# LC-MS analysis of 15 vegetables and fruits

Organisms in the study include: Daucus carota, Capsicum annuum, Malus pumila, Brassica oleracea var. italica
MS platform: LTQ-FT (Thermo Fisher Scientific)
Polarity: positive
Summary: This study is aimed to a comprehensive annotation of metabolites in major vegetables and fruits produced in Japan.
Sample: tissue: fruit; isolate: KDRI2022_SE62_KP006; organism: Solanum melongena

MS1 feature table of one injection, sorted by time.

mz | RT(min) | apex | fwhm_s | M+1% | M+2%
439.268 | 86.29 | 1.0e5 | 23 | 28 | -
513.305 | 86.29 | 5.7e4 | 23 | 28 | -
548.343 | 86.29 | 1.3e4 | 16 | - | -
480.308 | 86.36 | 9.8e4 | 39 | 28 | -
663.299 | 86.41 | 4.0e4 | 121 | - | -
848.499 | 86.41 | 1.6e4 | 24 | - | -
333.203 | 86.47 | 1.0e5 | 27 | 20 | -
342.265 | 86.47 | 6.4e4 | 27 | - | -
349.177 | 86.47 | 6.2e4 | 27 | 21 | -
643.419 | 86.47 | 2.4e4 | 17 | - | -
356.279 | 86.47 | 2.2e4 | 27 | - | -
381.276 | 86.47 | 2.1e4 | 27 | - | -
352.247 | 86.47 | 1.7e4 | 31 | - | -
477.274 | 86.54 | 1.8e4 | 19 | - | -
219.174 | 86.64 | 2.7e4 | 24 | - | -
343.226 | 86.64 | 1.4e4 | 24 | - | -
664.300 | 86.64 | 1.3e4 | 83 | - | -
325.237 | 86.73 | 5.6e4 | 28 | 20 | -
307.226 | 86.73 | 1.7e4 | 31 | - | -
643.588 | 86.73 | 1.3e4 | 137 | - | -
654.457 | 86.99 | 4.2e4 | 28 | 38 | -
619.424 | 86.99 | 3.2e4 | 28 | 40 | -
331.167 | 86.99 | 2.7e4 | 21 | - | -
623.365 | 86.99 | 2.3e4 | 25 | - | -
310.237 | 86.99 | 2.0e4 | 39 | - | -
659.412 | 86.99 | 1.8e4 | 25 | - | -
648.386 | 86.99 | 1.8e4 | 20 | 47 | -
962.243 | 86.99 | 1.5e4 | 35 | - | -
315.192 | 87.05 | 6.9e4 | 28 | 23 | -
639.332 | 87.05 | 4.2e4 | 21 | - | -
750.201 | 87.05 | 2.9e4 | 110 | - | -
607.395 | 87.05 | 2.6e4 | 21 | - | -
675.387 | 87.05 | 2.5e4 | 25 | - | -
703.454 | 87.05 | 2.4e4 | 24 | - | -
915.563 | 87.05 | 2.2e4 | 13 | - | -
209.153 | 87.05 | 1.9e4 | 24 | - | -
637.427 | 87.05 | 1.6e4 | 29 | - | -
255.232 | 87.05 | 1.6e4 | 35 | - | -
638.328 | 87.05 | 1.5e4 | 21 | - | -
967.404 | 87.05 | 1.5e4 | 58 | - | -
324.253 | 87.05 | 1.2e4 | 24 | - | -
964.822 | 87.10 | 2.1e4 | 35 | - | -
516.351 | 87.10 | 1.7e4 | 39 | - | -
388.156 | 87.10 | 1.4e4 | 36 | - | -
741.474 | 87.10 | 1.4e4 | 16 | - | -
247.206 | 87.10 | 1.2e4 | 21 | - | -
747.091 | 87.15 | 2.3e4 | 45 | - | -
601.413 | 87.15 | 1.7e4 | 27 | - | -
847.057 | 87.15 | 1.2e4 | 39 | - | -
517.336 | 87.22 | 1.2e5 | 21 | 26 | -
539.319 | 87.22 | 9.1e4 | 28 | 29 | -
337.273 | 87.22 | 3.8e4 | 38 | - | -
1055.650 | 87.22 | 3.3e4 | 18 | 55 | -
263.237 | 87.22 | 2.7e4 | 21 | - | -
1050.689 | 87.22 | 2.5e4 | 18 | - | -
1071.624 | 87.22 | 1.9e4 | 18 | - | -
587.390 | 87.22 | 1.9e4 | 21 | - | -
548.379 | 87.22 | 1.7e4 | 14 | - | -
555.292 | 87.28 | 1.2e5 | 28 | 31 | 10
456.274 | 87.28 | 6.8e4 | 22 | 30 | -
499.324 | 87.28 | 3.3e4 | 25 | - | -
257.190 | 87.28 | 1.2e4 | 32 | - | -
530.369 | 87.28 | 1.2e4 | 35 | - | -
482.345 | 87.33 | 3.4e4 | 15 | - | -
447.310 | 87.33 | 2.0e4 | 25 | - | -
325.237 | 87.40 | 1.1e5 | 24 | 20 | -
425.287 | 87.40 | 2.1e4 | 18 | - | -
666.605 | 87.40 | 1.3e4 | 48 | - | -
487.301 | 87.40 | 1.3e4 | 21 | - | -
597.270 | 87.40 | 1.3e4 | 14 | - | -
342.265 | 87.46 | 5.6e4 | 24 | - | -
347.219 | 87.46 | 4.0e4 | 28 | 23 | -
363.192 | 87.46 | 1.5e4 | 25 | - | -
921.257 | 87.46 | 1.1e4 | 134 | - | -
519.271 | 87.62 | 7.9e4 | 24 | 31 | -
503.299 | 87.62 | 6.0e4 | 21 | 26 | -
512.358 | 87.62 | 4.6e4 | 28 | - | -
463.305 | 87.62 | 2.7e4 | 30 | - | -
506.324 | 87.69 | 3.8e4 | 35 | - | -
344.280 | 87.79 | 4.0e4 | 23 | - | -
309.242 | 87.79 | 3.8e4 | 23 | - | -
358.295 | 87.79 | 1.5e4 | 24 | - | -
663.444 | 87.87 | 1.2e4 | 30 | - | -
449.266 | 87.95 | 6.2e4 | 122 | 31 | -
468.308 | 87.95 | 5.4e4 | 35 | - | -
513.318 | 87.95 | 4.1e4 | 115 | - | -
392.189 | 87.95 | 2.0e4 | 34 | - | -
670.446 | 87.95 | 1.3e4 | 62 | - | -
631.426 | 88.02 | 6.0e4 | 34 | - | -
674.481 | 88.02 | 2.9e4 | 70 | - | -
442.315 | 88.02 | 2.7e4 | 20 | - | -
610.566 | 88.02 | 2.6e4 | 74 | - | -
1380.862 | 88.02 | 1.9e4 | 25 | - | -
447.271 | 88.02 | 1.8e4 | 20 | - | -
959.668 | 88.02 | 1.8e4 | 28 | - | -
466.291 | 88.02 | 1.7e4 | 82 | - | -
839.168 | 88.02 | 1.6e4 | 43 | - | -
749.428 | 88.02 | 1.2e4 | 35 | - | -
647.397 | 88.10 | 1.1e5 | 29 | 54 | 53
927.660 | 88.10 | 1.0e5 | 24 | 64 | -
919.249 | 88.10 | 9.7e4 | 256 | 44 | -
598.483 | 88.10 | 7.8e4 | 24 | 46 | -
555.440 | 88.10 | 7.2e4 | 24 | 34 | -
681.581 | 88.10 | 7.2e4 | 20 | - | -
677.016 | 88.10 | 6.6e4 | 61 | - | -
347.219 | 88.10 | 6.3e4 | 24 | - | -
675.747 | 88.10 | 5.8e4 | 65 | - | -
750.201 | 88.10 | 5.3e4 | 38 | - | -
614.737 | 88.10 | 5.2e4 | 65 | - | -
475.378 | 88.10 | 4.4e4 | 24 | - | -
613.724 | 88.10 | 4.0e4 | 34 | - | -
747.085 | 88.10 | 3.9e4 | 46 | - | -
363.193 | 88.10 | 3.8e4 | 24 | - | -
671.963 | 88.10 | 3.7e4 | 61 | - | -
445.330 | 88.10 | 3.7e4 | 24 | - | -
843.092 | 88.10 | 3.6e4 | 87 | - | -
261.222 | 88.10 | 2.5e4 | 24 | - | -
646.400 | 88.10 | 2.3e4 | 20 | - | -
397.218 | 88.10 | 2.2e4 | 24 | - | -
374.176 | 88.10 | 2.1e4 | 34 | - | -
403.357 | 88.10 | 2.1e4 | 24 | - | -
381.243 | 88.10 | 2.0e4 | 24 | - | -
647.303 | 88.10 | 1.9e4 | 74 | - | -
502.146 | 88.10 | 1.7e4 | 35 | - | -
425.278 | 88.10 | 1.6e4 | 30 | - | -
223.169 | 88.10 | 1.4e4 | 24 | - | -
563.826 | 88.10 | 1.4e4 | 29 | - | -
325.237 | 88.20 | 1.2e5 | 24 | 21 | -
307.226 | 88.20 | 8.0e4 | 24 | 21 | -
356.279 | 88.20 | 4.6e4 | 24 | - | -
967.409 | 88.20 | 2.3e4 | 24 | - | -
409.168 | 88.20 | 1.5e4 | 73 | - | -
577.276 | 88.28 | 4.1e4 | 47 | - | -
317.208 | 88.28 | 3.7e4 | 19 | - | -
595.286 | 88.35 | 6.3e4 | 52 | - | -
522.284 | 88.35 | 3.1e4 | 56 | - | -
326.269 | 88.35 | 1.6e4 | 19 | - | -
491.370 | 88.35 | 1.5e4 | 23 | - | -
974.548 | 88.35 | 1.3e4 | 77 | - | -
249.221 | 88.42 | 1.5e4 | 23 | - | -
591.463 | 88.51 | 3.6e4 | 31 | - | -
401.341 | 88.51 | 2.1e4 | 27 | - | -
589.452 | 88.58 | 1.4e5 | 18 | - | -
573.451 | 88.58 | 1.2e5 | 36 | 46 | -
435.347 | 88.58 | 4.4e4 | 18 | - | -
345.182 | 88.58 | 2.5e4 | 18 | - | -
640.475 | 88.58 | 2.1e4 | 22 | - | -
377.278 | 88.58 | 1.6e4 | 23 | - | -
685.209 | 88.58 | 1.4e4 | 27 | - | -
489.348 | 88.58 | 1.1e4 | 18 | - | -
333.203 | 88.66 | 1.3e5 | 27 | 19 | -
349.177 | 88.66 | 8.7e4 | 27 | 24 | -
605.443 | 88.66 | 7.3e4 | 18 | 37 | -
336.253 | 88.66 | 6.9e4 | 31 | - | -
342.265 | 88.66 | 5.9e4 | 30 | - | -
467.336 | 88.66 | 4.1e4 | 23 | - | -
417.336 | 88.66 | 3.4e4 | 18 | - | -
381.275 | 88.66 | 2.4e4 | 30 | - | -
643.420 | 88.66 | 2.4e4 | 17 | - | -
321.242 | 88.66 | 1.8e4 | 27 | - | -
583.322 | 88.66 | 1.5e4 | 126 | - | -
621.482 | 88.66 | 1.4e4 | 23 | - | -
494.325 | 88.66 | 1.3e4 | 23 | - | -
352.248 | 88.73 | 4.3e4 | 25 | 22 | -
395.291 | 88.73 | 1.2e4 | 21 | - | -
355.244 | 88.73 | 1.2e4 | 30 | - | -
670.714 | 88.73 | 1.1e4 | 30 | - | -
498.343 | 88.80 | 1.1e5 | 25 | 29 | 8
481.315 | 88.80 | 7.9e4 | 25 | 28 | -
519.272 | 88.80 | 5.5e4 | 25 | 28 | -
503.298 | 88.80 | 3.7e4 | 34 | - | -
512.358 | 88.80 | 2.9e4 | 25 | - | -
700.447 | 88.87 | 2.3e4 | 25 | - | -
297.242 | 88.87 | 1.9e4 | 146 | - | -
530.368 | 88.93 | 1.9e4 | 33 | - | -
601.333 | 88.99 | 2.3e4 | 126 | - | -
967.409 | 89.07 | 1.1e4 | 40 | - | -
677.402 | 89.23 | 3.8e4 | 32 | 42 | -
664.464 | 89.23 | 1.5e4 | 32 | - | -
656.473 | 89.29 | 6.6e4 | 37 | 45 | -
661.429 | 89.29 | 3.7e4 | 32 | 39 | -
603.426 | 89.29 | 2.3e4 | 49 | 43 | -
670.500 | 89.29 | 1.9e4 | 28 | - | -
263.237 | 89.29 | 1.2e4 | 23 | - | -
621.437 | 89.36 | 4.0e4 | 32 | 34 | -
488.300 | 89.36 | 2.1e4 | 25 | - | -
422.291 | 89.36 | 1.9e4 | 22 | - | -
467.334 | 89.36 | 1.7e4 | 33 | - | -
271.227 | 89.36 | 1.7e4 | 28 | - | -
425.289 | 89.45 | 1.0e5 | 26 | 29 | -
407.277 | 89.45 | 2.7e4 | 26 | 37 | -
481.256 | 89.45 | 1.5e4 | 26 | - | -
498.376 | 89.45 | 1.2e4 | 27 | - | -
505.288 | 89.45 | 1.2e4 | 26 | - | -
506.324 | 89.53 | 1.1e5 | 31 | 28 | -
522.355 | 89.53 | 5.3e4 | 42 | 32 | -
484.363 | 89.53 | 4.0e4 | 28 | 28 | -
372.274 | 89.53 | 1.8e4 | 32 | - | -
355.247 | 89.61 | 2.7e4 | 27 | - | -
530.334 | 89.61 | 1.5e4 | 17 | - | -
620.434 | 89.61 | 1.5e4 | 21 | - | -
329.187 | 89.61 | 1.3e4 | 21 | - | -
643.586 | 89.67 | 1.8e4 | 125 | - | -
700.448 | 89.74 | 8.9e4 | 26 | 33 | 11
365.268 | 89.74 | 4.9e4 | 36 | 27 | -
705.404 | 89.74 | 3.9e4 | 21 | - | -
650.403 | 89.74 | 3.8e4 | 26 | 48 | -
721.375 | 89.74 | 3.4e4 | 31 | 39 | -
683.419 | 89.74 | 2.9e4 | 26 | 42 | -
638.465 | 89.74 | 2.7e4 | 36 | 37 | -
359.314 | 89.74 | 1.8e4 | 26 | - | -
659.393 | 89.74 | 1.4e4 | 41 | - | -
674.479 | 89.74 | 1.3e4 | 16 | - | -
685.201 | 89.74 | 1.2e4 | 60 | - | -
282.279 | 89.80 | 5.2e4 | 52 | 19 | -
300.289 | 89.80 | 3.5e4 | 46 | - | -
500.358 | 89.80 | 1.8e4 | 36 | - | -
957.522 | 89.80 | 1.6e4 | 52 | 62 | -
639.554 | 89.80 | 1.5e4 | 123 | - | -
644.375 | 89.80 | 1.3e4 | 36 | - | -
665.317 | 89.97 | 4.0e4 | 158 | - | -
666.603 | 89.97 | 1.9e4 | 96 | 45 | -
489.305 | 90.06 | 1.1e5 | 25 | 25 | -
397.258 | 90.06 | 2.6e4 | 30 | - | -
336.253 | 90.06 | 1.4e4 | 25 | - | -
516.354 | 90.06 | 1.1e4 | 28 | - | -
512.356 | 90.13 | 1.5e4 | 25 | - | -
666.319 | 90.21 | 1.7e4 | 96 | - | -
534.296 | 90.47 | 8.1e4 | 71 | 35 | 13
317.208 | 90.47 | 4.0e4 | 27 | - | -
1120.602 | 90.47 | 2.0e4 | 31 | - | -
179.143 | 90.47 | 1.5e4 | 22 | - | -
1019.136 | 90.54 | 2.6e4 | 27 | - | -
562.951 | 90.54 | 1.9e4 | 49 | - | -
481.315 | 90.54 | 1.4e4 | 41 | - | -
496.543 | 90.54 | 1.4e4 | 51 | - | -
496.246 | 90.60 | 3.1e4 | 51 | 26 | -
523.300 | 90.60 | 2.1e4 | 60 | - | -
812.541 | 90.60 | 2.0e4 | 22 | - | -
959.664 | 90.60 | 1.6e4 | 24 | - | -
496.174 | 90.60 | 1.2e4 | 23 | - | -
992.037 | 90.60 | 1.2e4 | 29 | - | -
449.326 | 90.67 | 5.4e4 | 30 | 33 | -
518.319 | 90.67 | 3.9e4 | 71 | 44 | -
671.958 | 90.67 | 3.1e4 | 30 | - | -
497.282 | 90.67 | 2.1e4 | 51 | - | -
670.702 | 90.67 | 1.6e4 | 50 | - | -
524.301 | 90.67 | 1.5e4 | 49 | - | -
496.568 | 90.67 | 1.2e4 | 45 | - | -
574.317 | 90.73 | 6.0e4 | 80 | - | -
962.673 | 90.73 | 3.8e4 | 15 | 58 | -
496.458 | 90.73 | 2.8e4 | 70 | - | -
407.279 | 90.73 | 2.2e4 | 29 | - | -
496.520 | 90.73 | 1.4e4 | 34 | - | -
496.591 | 90.73 | 1.2e4 | 37 | - | -
496.063 | 90.73 | 1.1e4 | 24 | - | -
283.263 | 90.79 | 1.2e4 | 89 | - | -
496.222 | 90.85 | 3.2e4 | 60 | - | -
323.222 | 90.85 | 3.1e4 | 25 | - | -
1178.757 | 90.92 | 9.5e4 | 25 | 58 | -
665.411 | 90.92 | 8.0e4 | 25 | - | -
503.356 | 90.92 | 2.8e4 | 18 | - | -
341.304 | 90.92 | 2.5e4 | 25 | - | -
1018.615 | 90.92 | 2.3e4 | 14 | - | -
325.238 | 90.92 | 1.7e4 | 18 | - | -
1016.621 | 90.97 | 9.2e4 | 26 | - | -
1000.648 | 90.97 | 8.0e4 | 22 | 68 | -
721.378 | 90.97 | 5.9e4 | 33 | - | -
705.404 | 90.97 | 4.8e4 | 21 | 39 | -
465.321 | 90.97 | 4.5e4 | 22 | - | -
307.227 | 90.97 | 3.4e4 | 22 | - | -
514.373 | 91.02 | 5.1e4 | 22 | 35 | -
521.287 | 91.02 | 4.8e4 | 26 | - | -
505.318 | 91.02 | 3.2e4 | 22 | - | -
496.154 | 91.08 | 1.2e4 | 74 | - | -
812.542 | 91.15 | 2.8e4 | 23 | - | -
282.279 | 91.22 | 5.7e4 | 30 | - | -
748.641 | 91.22 | 3.9e4 | 58 | - | -
843.093 | 91.22 | 3.7e4 | 78 | - | -
962.245 | 91.22 | 3.4e4 | 61 | - | -
1122.343 | 91.22 | 1.9e4 | 31 | - | -
317.208 | 91.29 | 1.2e5 | 27 | 20 | -
333.182 | 91.29 | 7.8e4 | 23 | - | -
249.221 | 91.29 | 7.1e4 | 27 | - | -
611.426 | 91.29 | 6.2e4 | 23 | - | -
673.218 | 91.29 | 5.4e4 | 40 | - | -
1017.696 | 91.29 | 5.4e4 | 27 | - | -
675.748 | 91.29 | 5.1e4 | 98 | - | -
612.645 | 91.29 | 4.4e4 | 92 | - | -
589.499 | 91.29 | 3.7e4 | 23 | 41 | -
300.289 | 91.29 | 3.4e4 | 30 | - | -
964.821 | 91.29 | 3.1e4 | 36 | - | -
674.479 | 91.29 | 3.0e4 | 68 | - | -
610.566 | 91.29 | 3.0e4 | 88 | - | -
259.205 | 91.29 | 2.6e4 | 23 | - | -
967.402 | 91.29 | 2.3e4 | 32 | - | -
615.790 | 91.29 | 2.1e4 | 113 | - | -
562.946 | 91.29 | 1.7e4 | 40 | - | -
643.364 | 91.39 | 1.2e5 | 23 | 43 | 59
431.176 | 91.39 | 1.7e4 | 32 | - | -
839.167 | 91.39 | 1.7e4 | 41 | - | -
344.279 | 91.54 | 7.3e4 | 39 | - | -
349.234 | 91.54 | 5.1e4 | 36 | - | -
345.282 | 91.54 | 4.1e4 | 856 | - | -
365.208 | 91.54 | 2.4e4 | 28 | - | -
309.242 | 91.61 | 7.3e4 | 36 | 23 | -
487.297 | 91.61 | 1.5e4 | 97 | - | -
331.284 | 91.68 | 1.1e5 | 21 | 18 | -
493.337 | 91.68 | 5.3e4 | 24 | - | -
531.293 | 91.75 | 8.3e4 | 24 | 27 | -
515.318 | 91.75 | 6.3e4 | 28 | 25 | -
1007.661 | 91.75 | 1.9e4 | 17 | - | -
358.294 | 91.75 | 1.6e4 | 33 | - | -
563.391 | 91.75 | 1.4e4 | 16 | - | -
659.391 | 91.75 | 1.3e4 | 15 | - | -
601.409 | 91.75 | 1.3e4 | 87 | - | -
475.326 | 91.81 | 1.6e4 | 28 | - | -
329.187 | 91.85 | 1.3e4 | 23 | - | -
597.271 | 91.89 | 2.3e4 | 24 | - | -
785.412 | 91.89 | 2.0e4 | 62 | - | -
967.409 | 91.89 | 1.3e4 | 34 | - | -
521.287 | 91.94 | 1.3e5 | 20 | 30 | 12
528.389 | 91.94 | 1.8e4 | 20 | - | -
978.679 | 91.94 | 1.2e4 | 24 | - | -
505.314 | 92.00 | 1.0e5 | 26 | 29 | -
514.374 | 92.00 | 9.9e4 | 26 | 30 | -
447.310 | 92.00 | 2.6e4 | 26 | 38 | -
309.220 | 92.00 | 1.7e4 | 39 | - | -
675.391 | 92.00 | 1.1e4 | 44 | - | -
282.279 | 92.07 | 6.5e4 | 31 | 22 | -
300.289 | 92.07 | 3.9e4 | 29 | 19 | -
671.963 | 92.07 | 1.3e4 | 20 | - | -
675.381 | 92.07 | 1.1e4 | 56 | - | -
325.238 | 92.15 | 1.2e4 | 39 | - | -
425.289 | 92.25 | 1.2e5 | 67 | 27 | -
364.284 | 92.25 | 3.4e4 | 25 | - | -
460.328 | 92.33 | 1.4e4 | 38 | - | -
737.571 | 92.42 | 1.6e4 | 42 | 62 | -
398.327 | 92.42 | 1.1e4 | 27 | - | -
317.247 | 92.51 | 4.7e4 | 24 | - | -
391.224 | 92.51 | 4.0e4 | 24 | 25 | -
384.310 | 92.51 | 3.9e4 | 24 | - | -
375.250 | 92.51 | 3.6e4 | 24 | - | -
522.249 | 92.51 | 3.0e4 | 20 | 30 | -
536.265 | 92.51 | 2.8e4 | 24 | - | -
505.223 | 92.51 | 2.3e4 | 20 | - | -
964.822 | 92.51 | 1.3e4 | 40 | - | -
481.256 | 92.51 | 1.2e4 | 37 | - | -
652.429 | 92.59 | 1.4e4 | 65 | 50 | -
329.288 | 92.59 | 1.4e4 | 307 | - | -
322.274 | 92.66 | 1.7e4 | 22 | 27 | -
617.403 | 92.77 | 1.7e4 | 119 | - | -
361.222 | 92.83 | 1.4e4 | 16 | - | -
656.467 | 92.93 | 1.5e4 | 164 | - | -
621.438 | 92.93 | 1.3e4 | 57 | - | -
659.395 | 92.99 | 2.1e4 | 104 | - | -
646.436 | 92.99 | 1.3e4 | 36 | - | -
587.431 | 93.06 | 1.8e4 | 38 | - | -
467.335 | 93.06 | 1.4e4 | 26 | 41 | -
654.521 | 93.06 | 1.4e4 | 22 | - | -
670.443 | 93.06 | 1.2e4 | 63 | - | -
967.412 | 93.14 | 1.2e4 | 94 | - | -
654.447 | 93.26 | 3.1e4 | 72 | 43 | -
637.430 | 93.26 | 1.4e4 | 26 | - | -
787.418 | 93.31 | 1.6e4 | 46 | 56 | -
651.405 | 93.31 | 1.2e4 | 32 | - | -
498.375 | 93.36 | 5.1e4 | 20 | - | -
463.341 | 93.36 | 3.1e4 | 24 | - | -
503.334 | 93.36 | 1.5e4 | 24 | - | -
643.423 | 93.36 | 1.2e4 | 31 | - | -
514.373 | 93.40 | 9.3e4 | 20 | 30 | -
535.302 | 93.40 | 4.0e4 | 20 | 35 | 15
528.389 | 93.40 | 2.8e4 | 24 | 27 | -
331.203 | 93.40 | 2.5e4 | 20 | 29 | 30
512.390 | 93.40 | 2.1e4 | 12 | - | -
519.337 | 93.40 | 1.5e4 | 20 | - | -
479.336 | 93.40 | 1.5e4 | 24 | - | -
920.254 | 93.45 | 2.9e4 | 341 | - | -
650.402 | 93.45 | 2.1e4 | 27 | - | -
495.331 | 93.53 | 2.1e4 | 18 | - | -
536.379 | 93.53 | 1.5e4 | 36 | - | -
658.488 | 93.59 | 1.2e4 | 111 | - | -
962.240 | 93.59 | 1.1e4 | 139 | - | -
335.258 | 93.66 | 6.3e4 | 23 | 25 | -
645.434 | 93.73 | 3.9e4 | 42 | - | -
654.518 | 93.73 | 2.0e4 | 28 | - | -
640.478 | 93.79 | 1.1e5 | 46 | 44 | -
661.407 | 93.79 | 4.9e4 | 39 | 36 | -
249.206 | 93.79 | 1.2e4 | 201 | - | -
668.480 | 93.79 | 1.1e4 | 123 | - | -
619.421 | 93.84 | 2.7e4 | 53 | 35 | -
475.353 | 93.84 | 2.0e4 | 28 | - | -
675.386 | 93.84 | 1.8e4 | 153 | 50 | -
630.478 | 93.84 | 1.2e4 | 19 | - | -
605.443 | 93.87 | 2.6e4 | 45 | 37 | -
401.289 | 93.87 | 1.7e4 | 34 | - | -
674.483 | 93.87 | 1.5e4 | 59 | - | -
372.346 | 93.87 | 1.1e4 | 32 | - | -
654.446 | 93.93 | 3.7e4 | 86 | - | -
510.379 | 93.99 | 1.2e4 | 32 | - | -
